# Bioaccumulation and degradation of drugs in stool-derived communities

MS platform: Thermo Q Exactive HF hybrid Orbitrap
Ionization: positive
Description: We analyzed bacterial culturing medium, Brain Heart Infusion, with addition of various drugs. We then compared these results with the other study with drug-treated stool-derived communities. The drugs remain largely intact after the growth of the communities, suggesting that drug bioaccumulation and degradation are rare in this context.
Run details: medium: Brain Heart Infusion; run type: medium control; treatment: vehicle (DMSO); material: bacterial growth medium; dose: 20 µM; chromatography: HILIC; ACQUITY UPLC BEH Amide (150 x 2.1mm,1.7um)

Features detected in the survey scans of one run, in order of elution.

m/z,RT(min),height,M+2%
72.600,2.47,6.6e5,-
350.173,2.47,6.5e5,-
263.172,2.47,5.7e5,-
229.118,2.47,4.9e5,-
368.230,2.47,4.8e5,-
254.114,2.47,4.6e5,-
440.251,2.47,4.5e5,-
456.282,2.47,4.4e5,-
289.118,2.47,4.2e5,-
163.349,2.47,3.2e5,-
378.203,2.47,3.8e6,-
330.203,2.47,2.1e6,-
86.060,2.47,2.0e6,-
472.277,2.47,1.7e6,-
270.156,2.47,1.6e6,-
357.213,2.47,1.2e6,-
103.087,2.47,1.1e6,-
289.140,2.47,1.1e6,-
698.409,2.47,1.0e6,-
470.298,2.47,1.0e6,-
365.192,2.47,9.6e5,-
84.081,2.47,9.1e5,-
158.081,2.47,7.9e5,-
218.102,2.47,7.4e5,-
352.187,2.47,7.0e5,-
198.124,2.47,5.8e5,-
540.309,2.47,5.1e5,-
525.303,2.47,4.9e5,-
72.601,2.47,4.4e5,-
130.050,2.47,4.3e5,-
385.208,2.47,3.5e5,-
411.260,2.48,3.5e6,-
286.176,2.48,3.5e6,-
181.097,2.48,2.7e6,-
130.086,2.48,2.4e6,-
187.108,2.48,1.6e6,-
546.292,2.48,1.5e6,-
449.240,2.48,1.4e6,-
373.245,2.48,1.4e6,-
245.150,2.48,1.3e6,-
262.119,2.48,1.3e6,-
367.150,2.48,9.8e5,-
620.272,2.48,7.8e5,-
446.261,2.48,6.0e5,-
226.082,2.48,5.3e5,-
226.119,2.48,4.5e5,-
238.108,2.48,4.0e5,-
147.089,2.48,3.9e5,-
723.440,2.48,3.7e5,-
397.245,2.48,3.6e5,-
484.240,2.48,3.5e5,-
659.340,2.49,3.1e6,9
780.391,2.49,2.1e6,-
245.161,2.49,2.0e6,-
681.322,2.49,1.8e6,-
354.200,2.49,1.4e6,-
245.124,2.49,1.3e6,-
310.174,2.49,1.2e6,-
568.274,2.49,1.2e6,-
141.066,2.49,9.7e5,-
183.113,2.49,9.5e5,-
224.176,2.49,7.4e5,-
311.121,2.49,7.0e5,-
156.077,2.49,5.7e5,-
105.037,2.49,5.6e5,-
74.931,2.49,4.6e5,-
123.055,2.49,3.6e5,-
225.121,2.49,3.8e6,-
686.399,2.49,3.1e6,-
551.300,2.49,2.2e6,-
708.381,2.49,1.6e6,-
573.282,2.49,1.5e6,-
328.139,2.49,1.4e6,-
222.121,2.49,1.1e6,-
89.071,2.49,1.1e6,-
122.064,2.49,9.3e5,-
181.058,2.49,8.7e5,-
562.792,2.49,6.2e5,-
588.304,2.49,5.4e5,-
137.069,2.49,3.9e5,-
201.137,2.49,3.2e5,-
243.134,2.50,1.8e6,-
730.363,2.50,1.2e6,-
134.113,2.50,5.7e5,-
146.165,2.50,4.1e5,-
194.022,2.50,4.0e5,-
247.103,2.51,1.6e6,-
124.087,2.51,1.3e6,-
607.275,2.51,1.3e6,-
315.090,2.51,1.2e6,-
525.267,2.51,1.2e6,-
267.072,2.51,7.8e5,-
350.121,2.51,7.1e5,-
245.090,2.51,6.8e5,-
165.014,2.51,6.4e5,-
383.078,2.51,6.0e5,-
201.087,2.51,5.5e5,-
838.838,2.51,5.3e5,-
798.350,2.51,4.8e5,-
675.263,2.51,4.7e5,-
245.051,2.51,3.4e6,-
313.038,2.51,2.1e6,-
381.026,2.51,1.5e6,-
547.249,2.51,1.2e6,-
259.103,2.51,9.7e5,-
165.055,2.51,9.0e5,-
702.864,2.51,8.7e5,-
449.013,2.51,5.4e5,-
703.304,2.51,5.3e5,-
335.059,2.51,5.1e5,-
327.090,2.51,4.1e5,-
403.047,2.51,3.4e5,-
395.078,2.51,3.3e5,-
434.000,2.52,4.5e6,-
498.902,2.52,4.0e6,-
362.020,2.52,3.8e6,-
501.988,2.52,3.2e6,-
566.889,2.52,2.7e6,-
294.033,2.52,2.2e6,-
569.975,2.52,1.7e6,-
634.876,2.52,1.4e6,-
136.076,2.52,1.2e6,-
637.962,2.52,1.1e6,-
430.008,2.52,1.0e6,-
437.086,2.52,8.9e5,-
705.950,2.52,7.6e5,-
641.270,2.52,7.6e5,-
770.851,2.52,6.8e5,-
573.061,2.52,6.6e5,-
105.043,2.52,6.5e5,-
505.074,2.52,6.0e5,-
369.099,2.52,5.9e5,-
569.231,2.52,5.7e5,-
773.937,2.52,5.5e5,-
236.112,2.52,4.9e5,-
497.995,2.52,4.6e5,-
480.201,2.52,4.3e5,-
565.982,2.52,3.9e5,-
312.041,2.52,3.6e5,-
87.044,2.53,4.7e6,-
86.060,2.53,4.2e6,-
126.137,2.53,3.5e6,-
185.115,2.53,2.3e6,-
119.084,2.53,9.9e5,-
170.100,2.53,9.5e5,-
176.066,2.53,9.2e5,-
301.111,2.53,8.7e5,-
132.003,2.53,6.1e5,-
523.212,2.53,4.9e5,-
841.924,2.53,4.5e5,-
203.077,2.53,3.7e5,-
163.047,2.53,3.4e5,-
218.152,2.53,6.7e5,-
80.131,2.53,6.5e5,-
434.246,2.53,5.2e5,-
581.938,2.53,4.2e5,-
274.028,2.53,3.9e5,-
369.062,2.54,1.5e6,-
381.062,2.54,6.3e5,-
206.040,2.54,6.2e5,-
437.050,2.54,5.8e5,-
449.050,2.54,5.4e5,-
589.147,2.54,5.3e5,-
541.168,2.54,4.8e5,-
252.096,2.54,4.3e5,-
343.049,2.54,3.3e5,-
577.227,2.54,3.3e5,-
304.059,2.54,3.2e5,-
148.035,2.55,4.7e6,-
146.118,2.55,4.4e6,-
228.022,2.55,3.5e6,-
377.976,2.55,3.3e6,-
301.075,2.55,3.0e6,-
296.010,2.55,2.4e6,-
255.132,2.55,1.9e6,-
236.072,2.55,1.8e6,-
497.205,2.55,1.8e6,-
216.022,2.55,1.8e6,-
180.074,2.55,1.6e6,-
445.964,2.55,1.4e6,-
277.113,2.55,1.3e6,-
513.952,2.55,1.1e6,-
376.187,2.55,1.0e6,-
345.101,2.55,9.6e5,-
263.098,2.55,8.7e5,-
313.075,2.55,7.7e5,-
394.159,2.55,7.6e5,-
399.235,2.55,7.4e5,-
275.062,2.55,7.2e5,-
363.997,2.55,7.2e5,-
284.010,2.55,7.0e5,-
338.169,2.55,6.7e5,-
424.217,2.55,6.6e5,-
555.245,2.55,6.3e5,-
519.186,2.55,6.3e5,-
340.185,2.55,6.0e5,-
338.119,2.55,5.6e5,-
265.059,2.55,5.5e5,-
331.086,2.55,5.0e5,-
431.984,2.55,4.3e5,-
402.125,2.55,4.3e5,-
372.113,2.55,4.0e5,-
192.024,2.55,3.9e5,-
499.178,2.55,2.1e6,-
521.160,2.55,1.2e6,-
380.143,2.55,1.1e6,-
318.203,2.55,1.1e6,-
249.085,2.55,1.0e6,-
274.176,2.55,1.0e6,-
245.150,2.55,9.8e5,-
296.159,2.55,8.9e5,-
491.250,2.55,8.6e5,-
186.087,2.55,8.6e5,-
402.235,2.55,8.1e5,-
243.078,2.55,7.8e5,-
461.013,2.55,7.1e5,-
271.040,2.55,7.0e5,-
412.264,2.55,6.4e5,-
379.047,2.55,6.0e5,-
304.124,2.55,5.6e5,-
513.232,2.55,5.4e5,-
318.149,2.55,4.8e5,-
356.180,2.55,4.5e5,-
648.263,2.55,4.5e5,-
351.997,2.55,4.5e5,-
373.159,2.55,3.8e5,-
387.162,2.55,3.5e5,-
343.161,2.55,3.3e5,-
163.110,2.55,3.3e5,-
475.223,2.56,3.0e6,-
227.103,2.56,2.4e6,-
221.096,2.56,2.3e6,-
530.234,2.56,2.3e6,-
311.059,2.56,2.2e6,-
84.081,2.56,1.4e6,-
316.187,2.56,1.4e6,-
225.035,2.56,1.3e6,-
393.026,2.56,1.1e6,-
552.215,2.56,8.1e5,-
467.175,2.56,7.5e5,-
330.140,2.56,7.5e5,-
299.059,2.56,7.1e5,-
382.196,2.56,6.9e5,-
384.113,2.56,6.5e5,-
215.040,2.56,5.8e5,-
383.229,2.56,5.6e5,-
440.128,2.56,5.4e5,-
398.128,2.56,5.2e5,-
350.132,2.56,3.3e5,-
184.095,2.57,3.5e6,-
247.080,2.57,2.6e6,-
325.039,2.57,2.5e6,-
303.056,2.57,2.3e6,-
101.060,2.57,2.0e6,-
358.161,2.57,1.8e6,-
501.220,2.57,1.6e6,-
626.280,2.57,1.6e6,-
360.213,2.57,1.5e6,-
272.161,2.57,1.4e6,-
445.193,2.57,9.8e5,-
593.255,2.57,8.8e5,-
523.201,2.57,8.3e5,-
372.177,2.57,7.8e5,-
126.022,2.57,7.5e5,-
231.098,2.57,7.1e5,-
173.092,2.57,6.4e5,-
289.077,2.57,6.3e5,-
138.053,2.57,6.3e5,-
536.269,2.57,5.8e5,-
374.229,2.57,5.3e5,-
348.159,2.57,4.9e5,-
597.289,2.57,4.9e5,-
264.108,2.57,4.7e5,-
328.151,2.57,4.5e5,-
375.188,2.57,3.9e5,-
150.998,2.57,3.7e5,-
546.259,2.57,3.7e5,-
69.034,2.57,3.7e6,-
354.077,2.57,3.0e6,-
205.068,2.57,2.2e6,-
100.076,2.57,2.1e6,-
199.108,2.57,2.0e6,-
167.082,2.57,1.7e6,-
571.273,2.57,1.2e6,-
418.146,2.57,6.7e5,-
429.198,2.57,6.4e5,-
143.118,2.57,6.4e5,-
244.080,2.57,5.4e5,-
344.145,2.57,5.3e5,-
358.197,2.57,5.2e5,-
116.422,2.57,4.6e5,-
393.211,2.57,4.4e5,-
80.050,2.57,4.2e5,-
528.303,2.57,4.0e5,-
290.109,2.57,3.7e5,-
229.118,2.58,2.5e6,-
316.137,2.58,2.5e6,-
433.242,2.58,2.5e6,-
371.229,2.58,2.4e6,-
327.116,2.58,1.4e6,-
365.180,2.58,1.4e6,-
628.330,2.58,1.3e6,-
277.090,2.58,1.2e6,-
209.092,2.58,9.7e5,-
153.066,2.58,7.8e5,-
326.170,2.58,7.4e5,-
68.050,2.58,6.4e5,-
353.180,2.58,6.2e5,-
197.053,2.58,5.8e5,-
273.088,2.58,4.8e5,-
273.145,2.58,4.0e5,-
389.240,2.58,3.7e5,-
164.117,2.58,3.6e5,-
225.098,2.59,4.7e6,-
706.375,2.59,4.5e6,-
312.153,2.59,4.1e6,-
354.165,2.59,2.4e6,-
282.143,2.59,2.0e6,-
607.307,2.59,1.8e6,-
130.050,2.59,1.8e6,-
557.819,2.59,1.7e6,-
359.229,2.59,1.4e6,-
379.196,2.59,1.3e6,-
450.233,2.59,1.2e6,-
553.335,2.59,1.2e6,-
381.211,2.59,1.1e6,-
342.164,2.59,1.1e6,-
236.998,2.59,1.1e6,-
368.180,2.59,9.5e5,-
510.233,2.59,9.2e5,-
326.182,2.59,8.6e5,-
275.100,2.59,8.2e5,-
477.238,2.59,8.0e5,-
324.155,2.59,7.9e5,-
111.590,2.59,5.7e5,-
280.129,2.59,5.4e5,-
647.388,2.59,5.0e5,-
339.165,2.59,4.9e5,-
212.092,2.59,4.6e5,-
224.092,2.59,4.0e5,-
439.218,2.59,3.3e5,-
252.109,2.59,4.7e6,-
253.119,2.59,4.6e6,-
356.145,2.59,4.3e6,-
346.198,2.59,3.6e6,-
295.129,2.59,3.0e6,-
329.182,2.59,2.9e6,-
690.344,2.59,2.7e6,-
343.198,2.59,2.6e6,-
281.074,2.59,2.3e6,-
148.097,2.59,2.0e6,-
325.149,2.59,1.8e6,-
276.145,2.59,1.5e6,-
330.130,2.59,1.4e6,-
378.128,2.59,1.3e6,-
213.124,2.59,1.3e6,-
472.205,2.59,1.2e6,-
198.097,2.59,1.1e6,-
334.198,2.59,1.0e6,-
281.113,2.59,8.8e5,-
561.286,2.59,8.6e5,-
215.016,2.59,7.6e5,-
421.256,2.59,7.4e5,-
144.066,2.59,7.2e5,-
174.087,2.59,7.1e5,-
347.157,2.59,7.1e5,-
132.077,2.59,7.0e5,-
417.234,2.59,6.8e5,-
329.218,2.59,5.9e5,-
160.097,2.59,5.8e5,-
422.214,2.59,5.1e5,-
763.334,2.59,4.7e5,-
180.087,2.59,4.5e5,-
281.161,2.59,4.5e5,-
229.130,2.59,4.5e5,-
367.196,2.59,4.4e5,-
139.098,2.59,4.2e5,-
284.161,2.59,3.9e5,-
148.061,2.59,3.7e5,-
162.076,2.59,3.6e5,-
488.251,2.60,4.3e6,-
207.080,2.60,3.5e6,-
251.106,2.60,2.6e6,-
603.314,2.60,2.3e6,-
728.305,2.60,2.0e6,-
310.176,2.60,1.8e6,-
330.166,2.60,1.7e6,-
102.055,2.60,1.6e6,-
395.203,2.60,1.3e6,-
291.155,2.60,1.1e6,-
430.267,2.60,1.0e6,-
479.298,2.60,9.8e5,-
365.192,2.60,9.2e5,-
217.118,2.60,9.0e5,-
447.260,2.60,8.1e5,-
227.139,2.60,7.1e5,-
470.334,2.60,6.5e5,-
739.435,2.60,6.4e5,-
333.156,2.60,6.3e5,-
377.192,2.60,5.6e5,-
